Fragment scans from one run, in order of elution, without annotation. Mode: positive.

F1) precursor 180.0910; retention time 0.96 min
108.0861 2
109.0361 3
118.0435 5
121.0279 2
125.0937 5
141.0210 2
143.1090 5
144.0618 7
144.1147 2
145.0671 3
146.0597 2
151.0358 2
155.0374 2
162.0824 13
168.8560 2
170.9252 3
170.9834 2
171.0858 86
171.1848 2
172.0919 2
173.0447 4
176.1676 2
180.0908 100

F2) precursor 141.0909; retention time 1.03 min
83.0881 13
95.0881 27
97.0657 87
97.9899 33
100.0380 19
111.0844 15
113.9658 14
116.0026 19
118.0449 100
118.9694 17
124.0511 20
125.0200 13
125.0918 46
126.0460 17
127.0505 85
128.0447 28
129.0488 19
130.0565 31
131.9745 20
138.0688 19
139.0154 14
141.0943 59

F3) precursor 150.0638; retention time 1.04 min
97.9826 6
104.0086 7
105.0339 100
115.0164 9
117.0398 6
118.0450 10
122.0197 6
123.0786 7
132.0013 11
134.0237 6
140.9507 6
150.0641 73

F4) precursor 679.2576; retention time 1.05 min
122.1018 4
143.1039 2
164.0792 2
215.9380 2
231.8512 2
243.0998 3
247.0208 2
283.0527 3
292.9583 3
325.9761 2
337.1051 40
338.1036 5
349.0982 2
357.0421 3
363.7060 2
365.1389 100
366.0822 4
366.1413 19
367.1355 2
415.9382 2
419.0643 4
505.0076 2
510.9418 2
539.4033 3
550.6315 3
604.8995 2
640.5730 2

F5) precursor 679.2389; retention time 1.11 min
143.0746 3
150.0627 2
205.0131 2
217.0701 3
267.0003 3
286.7642 2
337.1056 65
338.0668 4
338.1054 17
365.0883 5
365.1363 100
366.1354 12
367.1443 7
383.0587 2
393.9311 3
419.9448 2
420.9374 3
444.0818 2
452.9047 2
475.0635 3
513.5759 2
520.0746 3
538.4197 2
541.1678 2
570.0690 3
643.0847 2
674.1398 2

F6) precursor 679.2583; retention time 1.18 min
153.1735 2
179.0627 2
193.0112 2
240.8609 2
292.0184 2
337.1033 59
338.1077 12
365.1353 100
366.1395 20
367.1413 4
428.0466 2
439.2303 2
480.8138 2
486.9543 3
502.5016 3
636.4114 2

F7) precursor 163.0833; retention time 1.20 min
95.0473 7
105.0333 100
116.9715 6
117.0569 6
123.0823 5
125.0543 6
134.0982 6
136.9332 4
143.0362 15

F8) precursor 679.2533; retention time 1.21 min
195.0699 2
201.8137 2
221.9016 2
229.0497 3
261.8093 3
290.9630 2
298.9587 2
337.1040 64
338.1084 10
347.0934 3
365.0605 3
365.1355 100
365.2078 2
366.0639 3
366.1396 23
367.1465 5
381.2749 3
519.0150 2
521.3408 2
559.1564 2
642.9797 2

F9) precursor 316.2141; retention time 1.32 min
105.0333 11
149.0598 100
150.0645 13
316.2122 3

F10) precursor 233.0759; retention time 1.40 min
105.0325 14
111.9784 5
120.0797 3
146.9634 6
151.0343 4
156.1389 5
157.0544 3
179.0017 5
187.0835 3
188.0909 6
197.0071 4
201.0652 4
204.0957 3
209.0667 5
209.9563 5
215.0244 14
218.0295 4
218.0633 4
228.0156 3
233.0786 100

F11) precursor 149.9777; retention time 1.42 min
77.0391 4
88.0135 3
104.0095 3
105.0344 58
115.0101 7
120.9481 3
127.0344 5
129.0368 3
131.9386 4
131.9998 4
144.9837 3
149.9778 100

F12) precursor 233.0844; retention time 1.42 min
105.0327 90
140.1099 31
163.9792 38
171.9840 35
179.0051 24
186.0553 32
189.0657 54
191.0397 26
195.0168 27
197.0123 100
204.9819 29
209.0654 24
211.9411 64
214.1483 33
215.0229 85

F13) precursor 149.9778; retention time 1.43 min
78.0115 4
80.9548 3
81.0694 4
95.9879 3
99.0014 3
105.0335 35
106.0045 4
108.9511 4
110.0094 4
115.0113 5
117.0340 3
118.9284 3
122.0276 5
126.9964 3
135.1028 3
149.9759 100

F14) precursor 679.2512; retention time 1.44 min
97.0277 2
337.0583 3
337.1045 38
338.1108 11
339.1111 2
361.0104 2
365.1376 100
366.1409 23
367.1369 2
401.0085 2
498.4953 2
501.0438 3
510.3947 2
573.2201 2

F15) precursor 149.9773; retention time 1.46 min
77.0369 4
84.9621 4
105.0337 42
106.0384 7
122.0226 4
128.0817 4
128.9602 3
146.0323 3
149.9777 100

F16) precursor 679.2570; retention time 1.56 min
337.0550 4
337.1044 49
338.1071 8
365.1368 100
366.1376 20
539.0590 2

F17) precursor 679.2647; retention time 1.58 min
337.1051 50
338.1118 10
365.1384 100
366.1392 20

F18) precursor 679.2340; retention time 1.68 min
337.0663 6
337.1054 53
338.1077 12
365.0962 5
365.1365 100
366.1378 20
367.1438 2
390.1106 4

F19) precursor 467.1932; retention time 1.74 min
105.0265 6
136.9305 8
139.0402 6
146.0733 8
181.0488 7
214.0295 7
250.9437 6
275.1529 7
283.0206 10
285.0747 7
289.0272 8
291.0866 9
314.8422 8
314.8740 9
324.0820 7
334.8036 7
335.1599 6
336.8609 7
351.1730 11
357.0158 8
363.1644 7
364.1262 8
366.1529 7
383.0714 10
412.8502 6
427.1079 9
430.0573 7
467.1927 100

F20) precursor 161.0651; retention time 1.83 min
80.9453 6
97.9668 6
104.0297 7
105.0331 7
108.9960 7
114.9622 12
115.0176 8
118.0457 10
118.9209 6
119.0905 7
123.0791 7
124.0441 12
132.0832 6
134.0410 7
134.0578 6
139.0412 8
148.0318 10
161.0648 100

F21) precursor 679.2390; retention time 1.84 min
151.0992 2
222.9705 2
243.0976 2
337.1066 52
338.0428 2
338.1042 14
341.1568 2
365.1355 100
366.1406 26
366.8836 3
367.1459 5
463.1218 2
467.1554 2
467.5047 2
469.0878 2
526.0278 2

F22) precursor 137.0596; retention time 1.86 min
94.0412 5
107.0188 6
109.0525 10
110.1067 7
112.0307 11
120.0503 10
121.0637 8
137.0580 100

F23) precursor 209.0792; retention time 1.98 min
105.0334 20
121.0614 7
124.0641 5
135.1166 7
143.9983 8
149.0592 17
151.0788 6
153.0841 5
184.9672 8
191.0377 8
191.1060 9
191.1525 7
199.0634 6
200.0992 7
205.1066 7
209.0803 100

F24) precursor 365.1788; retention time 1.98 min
120.0782 9
136.0777 9
136.9304 10
152.0790 8
153.1605 11
167.0693 40
190.0664 9
193.0260 8
207.0584 11
230.0719 16
233.0920 9
235.1544 9
240.2453 8
243.0971 21
254.0902 9
271.0861 11
278.0399 9
289.1756 10
300.1638 9
303.0854 11
307.1699 13
320.1973 10
347.1690 53
349.1722 9
363.1622 19
363.2027 13
363.2342 10
365.1779 100

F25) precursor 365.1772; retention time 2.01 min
105.0336 10
167.0717 69
168.0539 8
173.0530 8
181.0455 8
210.0739 7
211.0738 8
235.1179 7
237.1634 11
243.0960 16
250.0875 7
250.1141 7
258.0986 8
279.0879 9
286.0867 8
301.0959 14
308.0049 11
333.1239 7
334.1541 9
340.8936 8
345.1415 14
347.1653 26
348.1637 15
349.2666 9
353.0062 8
355.9944 9
363.1656 7
365.1784 100

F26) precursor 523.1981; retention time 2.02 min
85.0263 4
97.0265 4
115.0040 4
139.1211 5
149.0972 4
165.0546 5
186.0701 4
197.0140 5
201.0840 4
209.0841 19
217.0823 4
249.0940 4
275.0221 5
314.8889 4
337.1020 100
338.1067 11
364.1140 7
365.1346 8
366.1253 6
370.1010 6
387.0554 4
388.1455 5
391.1041 5
399.1434 4
400.1920 6
507.9730 5
519.5056 4
521.1033 6

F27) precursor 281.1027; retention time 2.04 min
87.0467 13
110.9756 12
125.0585 20
153.0543 21
155.9778 12
163.0704 17
169.0527 28
170.0580 12
170.9978 15
176.0359 26
177.0051 24
185.0820 65
202.1424 14
211.0519 21
211.0907 12
218.0748 11
223.0558 30
232.0609 24
234.0899 13
237.0202 13
247.0055 13
259.0647 78
259.2487 16
262.0637 13
263.0943 29
268.0697 100
269.0745 16
277.0801 38

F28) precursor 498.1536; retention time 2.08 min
133.0440 9
141.8970 8
153.0537 21
168.9821 11
171.0141 10
185.0519 8
185.0820 100
186.0776 10
197.0161 12
201.0511 10
215.0443 10
227.0892 13
235.9188 12
251.0943 9
251.1160 9
267.0215 9
281.0973 21
283.1090 9
289.0933 8
299.1080 10
303.0628 8
306.8620 8
317.1178 21
337.1016 12
347.1341 22
352.1171 9
403.0888 9
498.1502 42

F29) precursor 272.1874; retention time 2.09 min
84.0795 6
102.9699 6
108.0855 7
115.0312 7
116.0607 7
117.0723 6
124.1242 8
131.0730 6
138.0713 10
141.0871 6
157.0377 5
161.9995 5
168.0730 9
178.0955 7
178.9983 7
193.0452 6
193.2174 9
199.0559 8
205.0451 7
217.0523 9
219.0448 6
228.0949 6
237.0094 6
237.1186 9
244.0901 6
251.0746 7
265.0601 6
272.1857 100

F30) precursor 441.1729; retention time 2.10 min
81.0324 6
143.1122 7
153.0944 6
155.0871 6
166.0486 7
185.0455 12
195.0267 5
199.1476 7
216.7948 7
221.0423 7
231.0640 7
233.0764 8
241.1465 6
251.1046 10
259.0883 13
264.1194 5
281.1425 9
287.0592 5
294.1783 10
299.1063 5
299.1389 9
310.1038 6
324.1727 6
334.0988 6
375.0002 8
375.8833 6
393.1150 6
441.1726 100

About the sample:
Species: Homo sapiens
MS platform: maXis
Study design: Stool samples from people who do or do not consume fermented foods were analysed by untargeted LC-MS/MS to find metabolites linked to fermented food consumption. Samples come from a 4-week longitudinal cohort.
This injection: material: feces
Dataset: Danone fermentation study
